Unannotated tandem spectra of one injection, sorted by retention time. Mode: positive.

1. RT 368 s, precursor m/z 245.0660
202.077 100
226.077 87
227.088 50
228.092 34
217.102 28
203.084 23
230.194 20
164.143 19
216.098 18
215.085 16
145.092 15
174.134 14
175.130 13
186.135 13
202.092 13
150.140 11
218.111 11
127.058 11
135.110 11
133.105 9
231.100 9
107.056 9
164.150 8
164.118 8
216.085 8
138.976 8
185.073 8
231.114 8

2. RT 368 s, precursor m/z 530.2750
149.021 100
456.986 86
265.106 83
210.155 81
513.177 74

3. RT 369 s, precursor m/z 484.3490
266.212 100
283.238 44
284.221 42
265.223 18
166.123 13
267.212 11
300.265 10
265.232 9
466.379 8
466.361 7
267.222 7
284.243 7
467.368 6
282.254 6
100.111 6
448.349 6
439.235 5
301.247 5
467.344 4
402.142 4
114.093 4
332.207 4
229.046 4
344.320 4
402.179 4
285.226 3
284.250 3
149.021 3

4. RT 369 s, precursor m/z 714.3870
697.927 100
693.344 93
581.285 78
509.780 76
659.163 68
331.082 67
621.251 67
704.986 67
445.218 61
407.193 57
640.365 56
207.062 54
696.417 54
121.072 51
529.860 51
601.688 51
261.153 50
273.136 50
447.770 50
633.117 47
371.201 46
424.191 46
526.191 46
557.185 46
615.166 46
637.910 46
531.188 44
567.296 44

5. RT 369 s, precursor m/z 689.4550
475.105 100
637.433 62
591.191 59
435.319 57
413.215 54
616.269 54

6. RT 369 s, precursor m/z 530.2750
265.106 100
207.073 81
187.100 49
341.249 46
381.219 42
486.323 37
332.053 33
149.024 32
397.304 32
180.152 31
293.111 30
293.135 30
456.996 30
513.247 30
443.211 29
462.708 29
274.051 28
276.085 28
172.137 27
411.832 27
435.481 27
268.231 26
313.182 25
207.059 24
266.111 24
365.194 24
428.266 24
481.769 24

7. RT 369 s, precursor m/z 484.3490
266.213 100
283.240 46
284.221 45
265.228 41
283.230 24
100.115 21
207.066 21
448.363 15
466.387 13
467.364 9
437.680 9
167.112 9
408.245 9
301.241 9
300.265 8
166.120 8
467.219 8
427.111 7
278.990 7
299.717 7
170.155 7
467.324 7
402.188 6
263.226 6
403.176 6
417.176 6
250.042 6
397.308 6

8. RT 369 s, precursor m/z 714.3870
590.380 100
592.958 76
601.451 76
448.153 71
698.988 68
639.355 67
607.956 62
100.120 61
133.085 53
173.094 53
538.023 46
508.942 45
261.994 43
579.332 43
615.302 41
706.501 41
635.240 40
207.066 38
370.109 38
692.990 38
697.201 38
238.138 37
173.125 36
595.976 36
618.117 36
400.180 34
483.993 34
544.291 34

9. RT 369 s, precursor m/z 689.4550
274.119 100
530.236 95
445.133 81
207.062 81
423.167 72
535.505 71
671.267 66
584.823 62
210.109 56
653.400 55
177.101 52
525.702 51
667.464 51

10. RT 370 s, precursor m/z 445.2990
114.092 100
210.147 19
196.171 13
207.067 13
100.110 11
209.168 11
150.023 11
265.107 9
416.354 9
179.125 9
149.027 8
186.103 8
267.124 8
209.157 8
427.238 7
268.215 7
266.221 7
333.273 6
149.100 6
439.358 6
148.120 6
164.078 6
182.165 6
397.312 6
244.102 6
364.225 6
311.217 6
155.071 5

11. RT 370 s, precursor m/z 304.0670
226.050 100
286.089 38
198.063 21
222.148 20
198.052 17
244.113 11
227.049 11
258.092 8
154.067 6
222.159 6
227.063 5
180.044 4
245.114 4
222.089 4
258.133 4
223.160 4
270.088 4
205.086 4
185.122 3
189.067 3
226.083 3

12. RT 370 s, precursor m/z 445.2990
114.093 100
217.187 18
196.169 17
268.215 15
265.114 14
100.115 14
220.184 13
155.132 12
312.273 11
326.285 10
322.255 10
361.301 10
276.722 9
346.221 9
182.161 8
128.074 8
149.033 8
266.220 8
207.061 8
266.154 8
435.338 8
136.073 8
209.160 8
228.163 8
381.811 8
226.190 7
365.326 7
249.103 7

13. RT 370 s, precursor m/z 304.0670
222.149 100
226.052 95
198.055 86
286.089 37
227.049 36
244.115 28
245.116 26
231.085 25
289.101 24
123.081 20
180.042 20
258.094 19
223.157 18
114.093 17
160.109 15
222.165 14
230.116 13
230.097 12
115.055 12
245.132 12
154.065 11
161.058 11
152.058 10
287.118 10
172.033 10
190.002 10
232.114 10
109.075 10

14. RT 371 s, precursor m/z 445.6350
114.092 100
265.108 50
207.067 41
114.099 36
149.024 32
234.089 31
428.110 20
256.737 18
359.079 17
326.293 17
213.195 16
364.151 16
128.075 15
346.168 15
283.238 15
337.235 15
346.207 15
400.734 15
419.177 15
266.224 15
364.176 15
329.149 14
428.279 14
240.096 14
265.242 14
266.098 14
387.148 14
322.285 13

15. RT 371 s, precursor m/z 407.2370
407.242 100
389.232 27
114.093 26
367.112 18
148.123 16
367.130 12
276.728 10
129.078 8
111.044 8
182.157 8
175.041 8
390.309 7
184.171 7
213.201 7
114.087 7
349.200 7
247.062 6
196.172 6
149.019 6
280.240 6
220.178 6
149.029 5
100.114 5
251.079 5
161.023 5
138.127 5
220.071 5
282.096 4

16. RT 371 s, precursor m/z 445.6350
265.104 100
231.084 86
114.092 80
149.024 53
347.069 48
326.289 39
209.165 39
207.066 38
277.232 38
364.152 36
114.098 36
114.086 35
100.111 29
112.115 29
422.347 29
416.332 27
313.034 24
352.228 24
211.184 23
220.187 22
164.071 20
176.999 20
232.086 20
240.210 20
436.327 20
249.163 20
271.179 19
309.260 19

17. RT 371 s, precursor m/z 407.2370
407.241 100
389.222 25
325.160 13
114.101 10
114.088 9
210.146 8
367.112 7
116.116 7
196.168 7
140.040 6
126.098 6
148.122 6
263.117 6
326.280 5
264.169 5
162.132 5
268.214 5
219.070 5
227.190 5
223.146 5
299.164 5
155.133 4
100.110 4
284.226 4
196.180 4
164.154 4
385.335 4
389.246 4

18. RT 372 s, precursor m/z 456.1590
215.092 100
149.024 44
207.066 31
265.105 21
157.051 17
216.093 7
157.042 3

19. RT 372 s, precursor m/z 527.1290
305.100 100
303.091 27
265.104 22
207.065 18
149.025 15
306.097 14
469.117 13
194.065 12
321.094 11
281.108 10
247.057 9
265.115 9
303.077 8
220.139 8
390.127 8
193.045 7
304.089 7
125.001 7
237.084 6
470.111 6
282.105 6
223.066 6
207.074 6
447.169 6
144.110 6
373.122 6
502.908 6
149.033 5

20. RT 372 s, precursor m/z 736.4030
736.412 100
647.607 5
686.506 2
589.290 2
687.250 2
406.077 2
576.273 2
706.201 2
691.212 2
140.081 1
496.352 1
534.196 1
213.010 1
343.017 1
717.883 1
98.069 1
513.185 1
606.457 1
701.351 1
712.682 1
722.364 1
478.156 1
633.197 1
340.065 1
297.157 1
510.923 1
512.353 1
718.427 1

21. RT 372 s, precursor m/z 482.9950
114.093 100
228.159 39
213.203 35
268.224 32
171.008 28
437.234 26
155.131 24
363.080 23
149.023 22
266.121 20
439.373 20
210.151 20
380.187 19
229.040 19
385.212 19
466.198 18
134.067 18
196.170 18
265.106 17
212.226 16
363.062 16
100.117 15
326.284 15
112.112 15
282.213 15
276.728 14
210.165 14
275.205 13

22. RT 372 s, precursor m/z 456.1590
215.092 100
149.023 31
207.066 23
157.049 20
265.106 17
216.098 7
129.053 4

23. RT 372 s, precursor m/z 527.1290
305.101 100
303.086 27
207.067 23
265.106 19
306.104 18
229.045 12
350.124 11
281.098 9
263.712 9
334.179 8
372.392 8
281.108 8
237.087 8
269.114 8
321.084 7
114.090 6
286.151 6
193.132 6
112.055 6
193.056 6
342.262 6
104.059 6
265.126 6
302.727 6
321.094 6
165.017 5
215.056 5
104.047 5

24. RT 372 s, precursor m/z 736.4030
736.408 100
590.452 4
464.184 4
301.165 4
396.201 4
339.293 4
432.127 3
460.139 3
468.164 3
550.901 3
207.066 3
718.490 3
643.449 3
460.158 2
468.133 2
504.732 2
660.238 2
718.325 2
289.102 2
298.279 2
540.224 2
126.093 2
483.187 2
513.217 2
273.137 2
527.292 2
262.187 2
565.294 2

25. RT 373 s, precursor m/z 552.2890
207.069 100
492.161 79
273.103 76
229.045 72
518.176 63
299.156 50
439.208 45
524.367 43
482.182 39
265.108 38
141.094 36
534.323 36
213.084 35
466.147 35
493.146 35
395.716 34
447.369 34
375.808 33
276.735 32
155.031 31
297.080 31
489.195 30
543.760 30
323.202 30
209.125 29
426.273 29
99.084 28
301.104 28

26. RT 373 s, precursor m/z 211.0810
181.065 100
178.077 89
153.072 80
155.087 66
141.072 57
193.103 46
168.095 41
195.084 35
165.069 30
167.084 24
115.058 24
178.085 23
80.012 22
152.062 22
142.078 20
209.105 19
179.081 18
105.040 17
169.104 15
103.060 14
128.070 13
159.014 13
91.056 13
183.110 12
195.093 12
196.080 11
166.088 11
181.105 11

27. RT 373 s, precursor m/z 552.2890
289.191 100
492.163 89
228.161 79
502.894 73
504.261 64
305.095 60
477.112 58
229.041 56
484.281 48
114.072 47
409.225 47
113.121 46
223.077 46
535.391 46
535.170 45
537.703 45
379.307 41
488.388 41
453.093 39
452.317 38
230.117 37
239.165 37
399.284 37
209.168 36
347.224 36
410.679 35
121.033 34
183.124 34

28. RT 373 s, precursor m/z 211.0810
155.087 100
181.067 95
178.078 90
153.069 71
168.092 63
141.075 57
196.097 39
167.088 36
141.067 31
153.078 31
154.078 29
103.054 29
142.080 29
182.068 28
128.064 25
127.056 24
152.057 20
195.086 20
152.065 20
79.057 20
166.076 18
129.068 17
105.077 15
194.103 15
159.024 14
196.112 14
103.059 14
168.104 13

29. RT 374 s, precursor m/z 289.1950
207.151 100
125.072 80
180.134 60
98.059 45
180.144 45
98.066 30
243.083 20
215.092 18
243.073 16
215.084 15
244.088 14
231.092 12
243.094 11
271.080 10
145.104 9
98.074 8
207.116 7
208.153 7
105.036 7
202.089 6
217.100 6
131.050 6
183.123 6
207.073 6
208.163 6
261.090 5
147.076 5
260.084 5

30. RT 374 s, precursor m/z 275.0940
193.133 100
230.088 27
179.090 23
143.092 23
133.103 22
134.982 20
111.057 18
117.072 18
111.051 18
198.049 15
105.035 15
203.088 15
232.113 14
166.123 13
261.155 13
131.087 12
230.109 12
143.033 11
261.065 11
176.008 10
220.147 10
229.121 10
91.051 10
84.041 9
204.070 9
155.086 9
93.989 8
123.079 8

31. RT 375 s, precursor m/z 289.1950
207.151 100
125.075 72
180.138 60
98.061 51
215.086 32
243.079 18
111.051 13
260.088 10
105.074 10
121.073 9
99.065 9
91.055 8
244.082 8
206.135 8
83.082 8
55.059 8
86.976 8
148.070 7
175.092 7
230.107 7
269.053 6
107.086 6
159.072 6
261.087 6
191.082 6
271.079 6
260.130 6
216.094 5

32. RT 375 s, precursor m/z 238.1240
180.082 100
223.133 35
181.093 22
222.128 18
157.165 10
195.105 8
194.093 8
157.173 7

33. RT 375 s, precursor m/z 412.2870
114.091 100
149.027 29
100.111 26
209.164 25
266.214 23
213.199 21
190.156 19
391.322 17
149.019 17
355.078 14
212.173 14
156.101 13
210.158 13
336.086 13
155.129 12
290.069 12
265.228 12
265.109 12
297.039 11
218.125 11
326.295 11
279.202 10
285.256 10
393.311 10
205.095 9
208.051 9
196.171 9
155.139 9

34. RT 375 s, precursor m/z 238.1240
180.080 100
223.136 40
222.126 25
157.171 18
182.102 11
195.102 10
181.091 9
194.106 8
208.118 7
91.055 6
194.063 6
224.145 5

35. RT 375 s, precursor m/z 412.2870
114.090 100
149.027 38
213.197 35
189.056 32
155.133 32
149.020 29
166.129 25
210.151 23
212.174 20
148.043 19
196.170 19
297.061 18
209.165 17
100.117 16
248.218 14
331.194 14
112.121 14
95.091 14
326.280 13
336.079 13
266.217 13
227.176 13
100.112 13
96.085 13
184.170 13
320.745 13
207.062 12
336.092 12

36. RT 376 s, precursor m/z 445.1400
265.106 100
231.083 96
114.096 56
239.108 52
207.064 46
387.123 43
157.050 30
209.170 28
100.111 28
445.143 26
266.108 26
114.085 26
182.154 23
181.073 20
215.093 20
275.208 20
221.107 18
215.105 18
358.268 17
232.092 17
297.159 17
363.176 17
149.021 16
223.147 16
138.132 16
220.188 16
279.211 15
346.139 15

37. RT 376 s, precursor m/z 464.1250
266.110 100
207.072 91
208.071 90
247.064 57
267.119 46
265.108 40
189.055 38
215.090 38
239.085 37
249.068 35
406.119 31
218.105 31
157.056 29
207.060 28
238.080 28
209.071 27
151.029 24
266.121 24
149.024 22
114.089 19
276.145 19
217.108 18
230.051 18
258.103 17
290.092 17
447.293 16
112.117 16
117.074 16

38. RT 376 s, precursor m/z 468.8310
114.091 100
295.114 70
296.247 60
166.129 56
184.139 50
397.310 49
296.746 49
378.307 48
189.051 48
355.086 48
207.064 38
196.176 38
353.198 36
245.188 35
378.318 35
197.177 34
284.244 34
297.043 33
322.252 33
296.765 32
379.291 32
395.354 32
115.091 31
173.147 28
411.288 28
183.153 27
196.165 27
433.247 25

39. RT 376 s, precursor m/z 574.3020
207.069 100
367.797 83
455.337 59
83.058 56
493.170 50
265.106 50
409.346 42
288.211 41
384.209 39
341.244 38
140.114 36
446.967 35
455.078 34
383.205 33
296.238 33
355.087 32
208.081 31
465.836 31
331.013 30

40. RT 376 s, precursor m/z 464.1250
149.026 100
208.071 80
207.068 79
266.104 76
249.065 73
215.091 54
267.111 44
247.051 43
207.060 38
250.064 38
149.018 38
347.250 35
248.065 35
382.153 33
266.118 31
114.091 31
229.047 31
218.111 30
446.308 29
238.073 28
123.050 27
210.083 27
248.056 25
268.114 25
256.092 24
150.032 23
443.156 23
265.096 23

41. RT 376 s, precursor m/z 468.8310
114.095 100
114.086 69
296.248 62
304.766 52
166.123 51
115.096 48
196.177 40
295.109 38
228.163 37
196.167 34
397.313 33
279.224 33
355.078 29
207.074 28
283.246 26
279.211 26
149.024 25
213.196 25
326.287 25
369.109 25
248.220 24
223.172 24
100.112 23
220.189 22
350.193 22
387.233 22
204.983 21
268.218 21

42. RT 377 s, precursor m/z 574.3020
266.816 100
556.294 87
536.273 78
347.224 75
538.373 75
425.119 69
112.113 67
557.338 67
287.158 64
287.059 61
571.177 59
335.132 58
447.295 55
89.061 54
308.063 53
474.859 53
291.225 52
209.140 51
151.112 48
305.101 47
427.204 47

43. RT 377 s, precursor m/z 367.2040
285.159 100
258.157 30
105.037 29
258.145 29
105.031 25
203.083 25
158.061 12
259.159 12
213.015 10
268.133 9
149.024 9
239.154 9
268.152 9
213.002 8
230.159 7
176.075 7
286.166 7
269.141 7
267.149 7
367.200 7
297.078 6
285.182 6
189.038 6
185.068 6
152.113 6
134.102 5
136.112 5
349.234 5

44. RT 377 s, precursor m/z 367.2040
285.159 100
258.151 75
203.082 67
105.036 47
286.167 37
258.141 36
213.008 23
189.040 22
176.077 18
367.202 17
159.009 12
149.022 11
158.056 11
141.024 11
230.153 10
203.096 9
181.017 9
268.129 8
153.109 8
214.024 8
136.111 8
181.115 8
204.083 7
210.038 6
159.020 6
98.100 6
157.075 6
267.159 6

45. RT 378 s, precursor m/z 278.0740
201.046 100
159.012 5
173.050 3

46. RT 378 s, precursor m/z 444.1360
345.059 100
273.072 34
231.091 19
149.025 18
100.118 15
427.200 14
278.138 14
215.149 13
239.107 12
207.062 12
87.046 11
404.187 10
191.089 10
193.056 10
198.188 9
288.134 9
310.244 9
422.214 8
346.061 7
404.176 7
231.076 7
265.112 7
229.043 7
252.076 7
224.062 7
328.159 7
173.042 6
387.120 6

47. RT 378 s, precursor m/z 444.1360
345.060 100
149.024 64
265.107 38
346.070 32
231.074 30
247.051 29
304.149 29
400.240 29
210.162 28
345.049 28
231.086 27
273.069 25
114.092 25
229.046 25
277.225 25
328.153 24
225.084 24
229.175 24
302.217 24
399.140 21
192.081 20
314.283 20
265.097 19
215.089 18
216.105 18
271.176 18
427.139 18
439.368 18

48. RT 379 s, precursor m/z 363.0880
149.028 100
149.019 52
175.038 46
132.014 42
160.991 39
305.223 38
205.043 34
123.015 33
123.010 26
161.030 19
167.127 18
261.102 18
189.050 18
207.062 18
167.997 17
205.110 17
303.230 17
103.052 17
164.113 17
204.983 16
247.116 15
263.014 15
264.136 14
93.989 14
149.135 13
264.112 13
252.080 13
161.039 13

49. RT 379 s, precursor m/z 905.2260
475.095 100
327.080 20
476.102 17
453.116 12
121.024 5

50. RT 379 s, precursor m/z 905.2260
475.096 100
327.082 24
476.103 14
453.112 12
121.025 4
328.089 3

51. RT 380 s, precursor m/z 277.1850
201.050 100
93.069 76
107.088 51
119.090 44
201.042 38
195.092 33
91.052 30
133.106 27
147.123 27
95.088 26
79.055 26
145.104 23
81.071 22
106.076 21
121.103 20
77.042 19
235.100 18
158.114 17
143.091 16
83.085 16
129.076 14
69.070 14
161.137 14
220.099 14
163.120 14
131.053 14
148.125 13
135.121 13

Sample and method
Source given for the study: cover crops
Preparation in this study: Root exudates analyzed by UPLC coupled to Xevo G2-XS Q-TOF mass spectrometer in fast DDA mode.
Study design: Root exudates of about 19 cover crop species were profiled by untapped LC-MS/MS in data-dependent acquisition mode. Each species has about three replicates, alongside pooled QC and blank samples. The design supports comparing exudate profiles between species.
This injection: material: root exudate
Study: CoverCrop RootExudates LCMS/MS DDA
